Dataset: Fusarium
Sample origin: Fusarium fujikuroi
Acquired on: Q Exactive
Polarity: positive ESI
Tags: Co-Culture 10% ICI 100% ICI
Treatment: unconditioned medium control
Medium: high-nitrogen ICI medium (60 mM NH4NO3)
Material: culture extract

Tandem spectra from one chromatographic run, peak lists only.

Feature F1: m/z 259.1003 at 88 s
86.0608|13 86.0972|12 104.1077|69 120.0812|32 141.0661|49 149.0126|16 158.0255|16 168.0241|77 169.0608|38 183.0479|160 184.0511|20 184.0971|11 197.0925|999 200.0506|54 243.0796|21 257.1859|22 259.1002|453

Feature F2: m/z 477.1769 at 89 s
136.0623|999 137.0666|42 210.0798|123 211.0822|12 232.0615|30 268.1041|576 269.1072|70

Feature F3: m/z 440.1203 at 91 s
86.0610|45 90.0557|37 104.0713|61 117.0551|47 131.0024|40 149.0123|93 151.0727|75 167.0229|38 173.0127|59 173.0927|43 175.0281|84 191.0231|107 203.0231|43 207.0717|82 209.0595|44 231.0483|92 232.0616|999 233.0326|68 233.0648|87 251.0444|182 307.0610|44 325.0793|71

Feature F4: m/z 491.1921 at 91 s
86.0611|26 117.0550|43 123.0561|57 136.0623|999 137.0659|43 151.0733|61 185.0424|24 185.9597|24 186.9671|26 210.0795|98 219.0742|102 230.0467|68 231.0476|264 232.0620|203 245.0627|21 255.9650|61 282.1201|329 283.0726|640 283.1224|43 284.0755|86 289.0533|25 377.0937|21

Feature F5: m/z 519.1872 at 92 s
117.0551|50 122.0273|23 123.0561|26 136.0623|999 137.0665|47 149.0121|11 151.0733|24 175.0286|11 185.0424|11 192.0340|12 197.0928|11 210.0798|139 229.0190|11 231.0469|39 245.0629|11 260.0551|11 283.0731|26 305.0851|69 310.1151|380 311.0331|12 311.1185|46 313.0705|36

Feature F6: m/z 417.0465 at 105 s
117.0552|112 139.0004|66 145.0499|59 149.9434|41 150.9514|123 157.0112|999 165.9385|125 167.9539|144 168.0637|49 168.9619|67 180.9620|48 183.9493|86 185.9649|268 205.9697|45 223.9801|182 239.0166|739 240.0199|43 250.9668|48 257.0270|160 267.9703|66 273.0587|46 317.0307|104

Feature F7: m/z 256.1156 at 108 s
105.0375|49 117.0551|38 133.9595|23 134.9566|277 145.0501|22 150.9513|229 152.9669|235 158.0249|20 161.0709|22 168.9618|108 176.9510|37 177.9496|31 178.9463|776 179.9482|36 194.9617|47 195.0002|35 195.9602|54 196.9205|24 196.9570|999 197.9588|54 212.9703|20 256.1160|595

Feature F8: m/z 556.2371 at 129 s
86.0974|14 117.0550|59 136.0755|17 146.0601|19 168.0633|79 196.9940|12 284.1107|659 285.1149|66 295.1157|999 296.1188|152 423.7130|10

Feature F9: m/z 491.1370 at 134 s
86.0972|11 117.0550|45 141.0162|52 145.0497|11 149.0121|10 151.0392|10 161.0232|11 173.0121|34 177.0342|20 191.0232|116 191.0540|17 209.0336|22 221.0246|10 245.0697|12 257.0632|999 258.0667|108 259.0697|11 273.0285|31 275.0630|14 291.0393|89

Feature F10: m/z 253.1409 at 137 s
57.0346|30 70.0662|14 73.0658|52 101.0241|42 117.0550|303 118.0584|22 151.0729|999 152.0776|48 165.0885|51 165.1024|24 175.0603|17 194.0273|23 201.0759|13 211.0536|11 217.0709|117 218.0745|17 224.0373|11 253.1403|76

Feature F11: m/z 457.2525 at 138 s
70.0661|17 79.0221|31 86.0972|15 117.0552|117 119.0529|20 143.0710|16 145.0496|34 159.0653|24 168.0632|65 187.0608|20 224.9872|20 240.1206|999 241.1237|118

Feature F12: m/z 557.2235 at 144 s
69.0344|20 86.0977|15 99.0447|45 117.0551|85 143.0712|16 159.0656|90 183.0633|25 186.1130|24 196.9921|25 239.0040|44 243.0877|522 244.0904|70 253.0183|16 284.1115|89 295.1155|515 296.1189|100 313.0887|20 315.1074|16 359.1337|53 377.1458|999 378.1486|211 379.1485|18

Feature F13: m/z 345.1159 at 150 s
73.0658|29 85.0293|22 101.0606|30 117.0551|149 139.0371|52 143.0706|21 145.0499|36 157.0110|73 157.0472|44 173.0116|23 183.0629|27 185.0424|75 188.9845|36 227.0532|39 229.0683|233 230.0723|27 257.0638|22 273.0582|783 274.0619|98 329.0836|20 343.1007|21 345.1157|999

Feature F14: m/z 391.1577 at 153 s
57.0710|70 71.0866|140 100.1130|44 117.0551|90 139.0388|27 149.0236|999 150.0269|88 151.0393|28 157.0475|56 167.0341|76 173.0125|38 185.0426|113 188.9848|43 191.0232|28 227.0529|247 233.0329|58 260.1032|30 269.0809|62 277.0356|99 373.1092|27 389.1410|35 391.1580|465

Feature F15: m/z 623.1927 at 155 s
196.9925|79 211.0083|191 239.0033|91 253.0916|467 254.0942|86 279.0705|310 281.0888|111 283.0651|82 289.0595|93 296.0874|81 297.0814|999 298.0840|203 307.0663|80 309.0452|194 322.0647|83 323.0607|905 324.0615|173 325.0802|132 343.0870|181 369.0662|353 370.0692|74 375.1877|191

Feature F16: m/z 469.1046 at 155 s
98.9759|89 117.0551|157 173.0123|134 191.0232|135 196.9928|210 213.0434|111 215.0031|133 215.0229|345 225.1236|80 231.0546|189 233.0335|999 234.0374|83 251.0442|462 275.0439|297 283.0650|96 287.0803|194 293.0560|117 311.0251|190 329.0908|195 331.0699|143 349.0812|163 379.0870|99

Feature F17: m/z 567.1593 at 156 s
189.0436|84 191.0226|103 205.0386|85 213.0432|125 215.0226|283 231.0540|301 233.0334|999 251.0438|548 267.0899|86 275.0439|522 285.1007|124 287.0802|271 289.0592|88 293.0543|180 311.0804|117 329.0910|435 330.0939|87 331.0690|221 347.1013|237 349.0804|320 373.0811|161 391.0914|160

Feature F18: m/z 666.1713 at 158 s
187.0059|88 194.0239|93 217.9879|102 220.0031|56 226.0658|98 228.0451|209 244.0762|53 258.0546|136 261.1239|134 262.0863|999 263.0896|101 272.0702|430 283.0641|53 288.0665|145 298.0492|207 316.0614|236 317.0588|116 333.0545|185 334.0722|210 345.1154|53 429.1110|341 431.0923|169

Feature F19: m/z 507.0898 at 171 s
95.0499|38 101.0603|49 114.0012|37 115.0758|36 117.0549|61 121.0290|37 122.0605|22 132.0119|749 133.0288|124 160.0065|600 161.0094|21 178.0171|195 185.0441|18 208.0426|61 226.0534|972 227.0569|121 234.9912|18 236.0368|40 237.0220|36 254.0482|999 255.0508|164 256.0444|18

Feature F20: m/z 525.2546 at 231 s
115.0755|111 117.0549|55 168.9978|42 174.1487|25 187.0078|59 221.0288|80 222.0208|33 223.0444|75 237.0442|58 238.0453|76 239.0014|38 239.0393|999 240.0404|137 241.0553|459 242.0565|65 293.0866|427 294.0884|63 295.1051|88 309.0458|49 309.0819|39 311.0968|45 523.2724|395

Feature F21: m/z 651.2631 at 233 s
84.0816|139 89.0604|11 115.0755|23 140.0703|20 222.0214|32 255.1708|13 337.1257|999 338.1292|162 339.1301|11

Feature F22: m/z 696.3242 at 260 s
84.0816|999 85.0852|35 120.0450|122 120.0814|35 144.1022|84 166.0870|47 174.0558|25 191.0831|24 215.1392|22 217.0611|117 226.1077|85 243.0760|61 255.1704|230 256.1755|47 282.1572|72 283.1648|125 326.2073|52 339.1782|51 420.1774|14 459.2595|76 460.2636|36 504.2578|23

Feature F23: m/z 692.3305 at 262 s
74.8999|17 84.0816|999 85.0848|26 87.0449|21 144.1027|39 175.0871|38 199.0887|81 217.0974|472 218.1010|34 255.1701|331 256.1706|28 283.1660|224 345.1138|27 388.1857|208 389.1897|41 390.0187|21 392.1602|986 393.1628|297 499.2513|25

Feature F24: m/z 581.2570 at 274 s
115.0758|15 117.0547|17 120.0814|12 239.0527|13 245.0923|15 293.1362|999 294.1396|146 295.1433|11 311.1107|151 312.1146|31 313.1257|20

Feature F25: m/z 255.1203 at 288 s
57.0345|14 69.0709|14 73.0658|34 83.0500|17 95.0864|15 101.0604|20 111.0445|22 115.0757|14 117.0551|35 123.0421|23 127.0395|15 131.0344|25 135.1173|14 139.0377|21 141.0916|15 143.0709|18 153.0546|14 155.0680|955 156.0713|74 173.0450|24 183.0636|13 255.1202|999

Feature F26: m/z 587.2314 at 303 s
84.0814|16 101.0604|11 115.0757|11 117.0549|14 183.0632|22 239.0525|33 299.1103|999 300.1138|131 301.1144|18 311.1102|442 312.1137|62 313.1619|47 587.2330|11

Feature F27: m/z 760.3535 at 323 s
84.0816|291 255.1719|68 277.1536|79 296.1081|52 351.1895|174 425.1792|70 481.2435|431 482.2443|64 499.2156|154 502.1928|162 537.2681|999 538.2717|198 555.2787|307 556.2838|175 599.2645|139 600.2728|226 601.2769|49 611.0161|49 645.2554|328 646.2550|82 728.3279|57 730.3385|233

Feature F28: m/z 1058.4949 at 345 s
84.0816|999 85.0851|49 117.0571|30 130.0655|44 144.1019|13 159.0917|30 171.0677|37 185.0718|12 221.0926|25 255.1705|130 256.1726|15 282.1570|26 283.1659|67 290.1415|31 300.1933|48 309.0910|13 334.1315|162 335.1377|45 350.1510|52 459.2585|30 463.2325|13 504.2559|37

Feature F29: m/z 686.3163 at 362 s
84.0816|82 183.0919|62 196.0712|30 251.1496|33 277.1526|32 295.1395|75 321.1423|54 323.1563|31 328.1426|84 374.1473|47 439.2101|165 440.2137|59 463.2305|31 470.2260|90 510.2463|57 525.2312|39 526.2396|999 527.2435|329 528.2447|35 552.2910|34 656.3038|112 657.3053|33

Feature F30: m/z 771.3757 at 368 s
56.0507|13 84.0816|999 85.0848|62 117.0550|18 140.0706|47 159.0914|13 236.1067|247 237.1086|62 238.0981|22 255.1707|122 256.1740|21 259.1440|13 266.0919|76 275.0954|84 276.0916|49 282.1579|22 283.1659|43 350.1499|78 441.1772|16 459.2602|51 485.4633|13 759.9963|13

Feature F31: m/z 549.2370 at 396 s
70.0662|999 71.0695|40 73.0658|10 84.0816|28 101.0605|77 105.0707|24 107.0495|14 115.0762|37 117.0552|47 121.0291|16 127.0871|37 135.0800|32 155.0815|44 173.0962|59 227.0833|139 228.0866|18 229.0813|22 452.1829|20 549.2372|128

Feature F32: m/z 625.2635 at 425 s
73.0658|21 84.0816|31 86.0608|64 101.0602|25 115.0759|25 117.0550|38 121.0289|11 129.0553|12 135.0812|28 143.0705|11 171.0770|45 173.0964|25 219.1746|14 261.1847|35 280.1447|999 281.1477|189 308.1396|243 309.1439|43 318.1304|67 335.2356|10 337.2531|35 510.2062|14

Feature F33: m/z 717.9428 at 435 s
158.0814|21 209.1328|20 213.1640|17 227.1434|21 319.2420|65 320.2459|19 337.2526|171 338.2563|49 412.2846|395 413.2878|127 414.2931|16 430.2949|79 431.2981|25 488.2978|12 504.2632|999 505.2665|320 506.2689|69 508.2556|20 522.2734|34 523.2761|10

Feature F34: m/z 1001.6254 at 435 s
76.0404|52 158.0814|58 209.1325|47 213.1640|42 227.1433|59 227.1788|29 319.2423|153 320.2451|43 335.2371|52 337.2527|452 338.2559|97 410.2693|21 412.2846|999 413.2879|247 428.2792|49 430.2953|125 431.2998|23 482.3262|29 500.3375|135 501.3405|48 518.3478|263 519.3520|83

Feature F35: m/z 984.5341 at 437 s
337.2528|64 412.2854|128 413.2866|39 465.1963|60 466.2025|79 483.2068|486 484.2114|249 485.2144|30 499.2201|36 500.2262|31 500.3362|31 501.2173|999 502.2228|575 503.2264|61 504.2008|100 504.2661|57 518.2382|49 518.3478|155 519.2293|404 519.3459|57 520.2350|793 521.2381|104

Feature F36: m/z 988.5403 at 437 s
84.0815|21 140.0711|19 319.2430|23 337.2522|57 412.2844|127 413.2875|33 430.2963|29 485.2133|27 486.2071|32 487.2078|29 488.2981|21 502.2175|63 503.2227|59 504.2129|76 505.2213|162 506.2240|70 520.2353|80 521.2391|89 522.2365|570 523.2353|999 524.2352|472 525.2388|70

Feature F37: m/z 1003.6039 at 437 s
76.0403|52 158.0815|60 199.1488|19 209.1323|59 213.1638|36 225.1649|18 227.1432|76 227.1789|32 241.1954|21 319.2425|189 320.2460|55 337.2527|476 338.2562|158 339.2607|19 412.2848|999 413.2881|356 414.2909|48 430.2953|104 431.3001|29 500.3358|21 518.3489|45 519.3531|22

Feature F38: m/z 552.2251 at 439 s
101.0605|999 102.0637|52 129.0552|21 135.0806|17 158.0810|10 209.1336|12 227.0843|18 227.1439|14 319.2427|37 335.2365|11 337.2528|83 338.2567|13 412.2847|140 413.2875|19 430.2979|11 432.1966|128 433.1997|43 500.3365|21 518.3480|26

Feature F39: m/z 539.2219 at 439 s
55.0554|267 61.0295|66 76.0403|40 115.0758|999 116.0791|60 135.0807|33 158.0814|30 199.1484|11 209.1338|30 213.1642|19 227.0835|48 227.1431|34 227.1805|12 228.1469|15 229.0811|12 319.2424|63 320.2461|28 337.2529|109 338.2557|59 339.2601|13 412.2844|83 413.2873|52

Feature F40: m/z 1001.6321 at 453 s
76.0404|54 84.0816|40 158.0815|58 198.1131|14 199.1485|11 209.1326|32 213.1633|48 225.1642|12 227.1426|38 227.1799|36 295.2409|14 319.2427|137 320.2451|55 337.2526|448 338.2557|109 412.2845|999 413.2316|13 413.2874|299 414.2919|16 430.2953|139 431.2978|17 530.3052|27

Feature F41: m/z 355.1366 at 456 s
73.0658|21 86.0973|16 93.0707|13 101.0605|36 105.0705|39 111.0445|23 115.0758|44 117.0550|34 121.0653|999 122.0686|106 129.0554|13 134.0275|59 143.0705|15 165.0915|13 179.0707|19 222.0221|22 231.1017|12 239.0889|42 241.0681|14 282.0436|25 308.9007|12 355.1359|108

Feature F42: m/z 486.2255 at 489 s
101.0604|17 105.0707|15 107.0496|42 115.0759|16 117.0552|15 130.0867|18 135.0809|158 151.0393|16 173.0964|29 175.1235|38 227.0834|999 227.1422|16 228.0866|133 229.0804|247 257.2266|22 283.1541|81 317.2267|17 335.2372|46 337.2518|25 353.2465|16 359.1407|27 467.3343|16

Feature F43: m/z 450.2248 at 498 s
73.0658|34 75.0451|21 101.0605|27 105.0704|24 115.0758|69 117.0550|40 121.0288|22 143.0707|42 153.0546|47 193.0862|80 213.0913|59 263.9963|46 274.0168|63 287.1280|245 288.1313|41 337.2523|29 338.2552|21 361.1643|33 412.2845|23 435.2014|999 436.2048|260 437.2072|43

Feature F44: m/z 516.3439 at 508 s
107.0498|44 115.0759|39 117.0550|95 135.0809|50 139.1122|45 173.0963|82 174.1154|85 175.1233|999 176.1269|116 188.1311|87 201.1392|53 243.1857|296 244.1889|56 258.2088|71 299.2117|57 313.2276|256 314.2311|59 319.2426|35 337.2522|58 355.2632|41 412.2850|37 516.3455|148

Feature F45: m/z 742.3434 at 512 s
253.1313|180 349.1730|233 407.1686|999 408.1695|238 427.1875|182 442.1947|515 449.2155|528 466.2313|415 470.1896|565 471.1929|168 482.2404|169 498.2236|234 499.2738|177 527.2590|254 554.2712|443 555.2736|169 582.2670|469 638.2924|317 680.3003|172 712.3326|591 713.3343|257 742.3420|235

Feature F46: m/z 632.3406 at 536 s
84.0820|14 117.0551|27 175.1241|16 227.1434|11 245.1546|15 319.2435|20 337.2527|39 355.2633|233 356.2668|67 373.2738|15 417.1887|18 447.2419|70 448.2465|17 465.2529|126 466.2566|40 470.2882|14 542.3456|69 543.3491|65 544.3246|999 545.3279|321 546.3314|59 632.3501|33

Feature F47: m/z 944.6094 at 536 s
76.0404|54 158.0813|53 159.1169|22 199.1480|19 209.1329|66 213.1639|31 227.1436|80 227.1784|32 228.1464|17 241.1592|15 241.1947|18 304.1906|17 319.2423|175 320.2457|47 337.2528|555 338.2563|129 355.2632|44 412.2848|999 413.2881|279 414.2909|24 430.2959|29 500.3012|33

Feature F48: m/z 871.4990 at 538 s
355.2633|131 407.1653|50 408.1744|122 409.1824|915 410.1859|231 412.2820|57 425.1984|49 426.1856|282 427.1927|999 428.1964|265 429.1947|57 430.2961|45 444.1961|174 445.2025|785 446.2073|195 447.2047|78 462.2080|202 463.2137|516 464.2169|156 465.2123|53 481.2244|67 871.5017|89

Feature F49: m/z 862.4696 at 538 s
84.0817|19 231.0480|14 290.0999|75 313.2732|21 337.2538|25 355.2635|115 356.2664|28 373.2745|17 417.1889|24 417.2390|45 418.2413|16 435.1970|13 435.2480|24 436.1726|13 454.1835|999 455.1870|274 456.1909|30 751.4852|20 753.4620|33 754.4543|16 771.4442|25 772.4473|19

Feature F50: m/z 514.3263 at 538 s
107.0498|37 115.0758|40 117.0549|29 119.0529|45 174.1154|999 175.1231|478 176.1270|52 188.1311|27 201.1393|25 219.1379|29 227.0845|28 243.1855|83 276.2092|49 294.2191|80 339.2433|597 340.2466|155 355.2632|112 356.2669|25 395.3060|45 409.3211|148 410.3247|57 514.3270|139

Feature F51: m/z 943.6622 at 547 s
104.0713|362 186.1129|80 209.1328|72 213.1637|60 227.1434|74 227.1790|43 241.1951|27 319.2421|250 320.2458|51 337.2527|721 338.2558|171 355.2625|30 412.2847|220 413.2886|52 414.2990|41 440.3158|999 441.3191|288 442.3215|27 458.3269|95 459.3333|27 516.3291|106 517.3315|36

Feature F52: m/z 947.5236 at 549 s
84.0807|11 104.0706|10 267.1352|11 290.1002|53 319.2423|11 335.1238|11 337.2533|38 338.2550|17 355.2623|18 356.2666|14 368.1459|12 412.2856|41 414.2945|13 440.3156|11 441.3189|11 454.1835|513 455.1868|139 456.1881|11 516.3298|999 517.3334|307 518.3380|31

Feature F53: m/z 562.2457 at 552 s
115.0758|19 335.2363|24 337.2526|23 412.2856|19 420.1981|27 422.2145|53 440.2313|26 464.1893|58 465.1965|57 466.2039|532 467.2073|173 468.2091|35 483.2071|188 484.2139|474 485.2174|168 486.2159|51 500.2305|17 501.2269|76 502.2245|999 503.2282|329 504.2269|184 520.2322|27

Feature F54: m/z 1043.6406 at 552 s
76.0402|54 84.0816|28 158.0814|59 159.1167|22 199.1488|23 209.1331|65 213.1641|43 227.1434|87 227.1781|32 229.1593|13 241.1588|15 241.1952|17 302.1743|13 318.2069|13 319.2423|199 320.2457|49 337.2528|537 338.2559|122 412.2846|999 413.2880|268 414.2906|19 430.2949|28

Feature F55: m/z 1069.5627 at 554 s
337.2529|22 412.2843|38 464.1917|12 465.1963|57 466.2036|147 467.2067|42 471.2921|11 483.2067|253 484.2128|242 485.2165|61 500.2287|35 501.2217|99 502.2248|999 503.2280|297 504.2265|84 520.2330|23 530.3080|14 562.2466|70 563.2505|24

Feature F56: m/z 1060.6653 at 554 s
158.0812|25 209.1331|20 227.1431|29 319.2426|91 320.2447|20 337.2528|320 338.2562|80 412.2848|999 413.2881|268 414.2915|25 430.2948|66 431.2990|21 456.2507|45 472.3063|61 473.3101|20 474.2080|40 474.2602|173 475.2676|72 492.2758|27 500.3008|28 552.2911|114 553.2936|43

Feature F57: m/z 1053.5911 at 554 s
337.2519|16 412.2847|15 486.2527|431 487.2559|110 488.2594|10 502.2258|32 504.2649|125 505.2695|35 530.3092|20 546.2753|999 547.2785|310 548.2795|34

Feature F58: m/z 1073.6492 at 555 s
76.0402|69 158.0811|57 215.1787|52 278.1758|39 319.2425|137 321.2574|92 337.2527|299 338.2561|103 339.2683|221 340.2718|47 412.2845|517 413.2881|156 414.3003|999 415.3040|261 485.2111|41 486.2121|49 502.2186|177 503.2262|191 504.2258|439 505.2254|470 506.2236|411 507.2250|102

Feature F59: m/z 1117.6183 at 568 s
313.1312|312 314.1371|126 364.2119|336 407.1691|184 422.1837|173 435.2400|226 449.2157|121 461.2156|317 480.2230|119 493.2208|130 507.2225|260 508.2294|237 536.2228|197 550.2961|505 551.3006|162 594.2817|555 595.2850|202 637.2872|120 638.2945|692 639.2974|254 668.3054|999 669.3083|410

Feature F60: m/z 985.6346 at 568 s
76.0403|93 158.0812|90 159.1167|28 199.1485|29 209.1331|71 213.1645|51 215.1801|31 227.1433|85 227.1780|34 229.1594|31 304.1905|32 319.2422|222 320.2471|44 321.2577|54 337.2527|567 338.2561|142 339.2683|139 340.2714|33 412.2846|999 413.2881|299 414.3000|594 415.3036|162
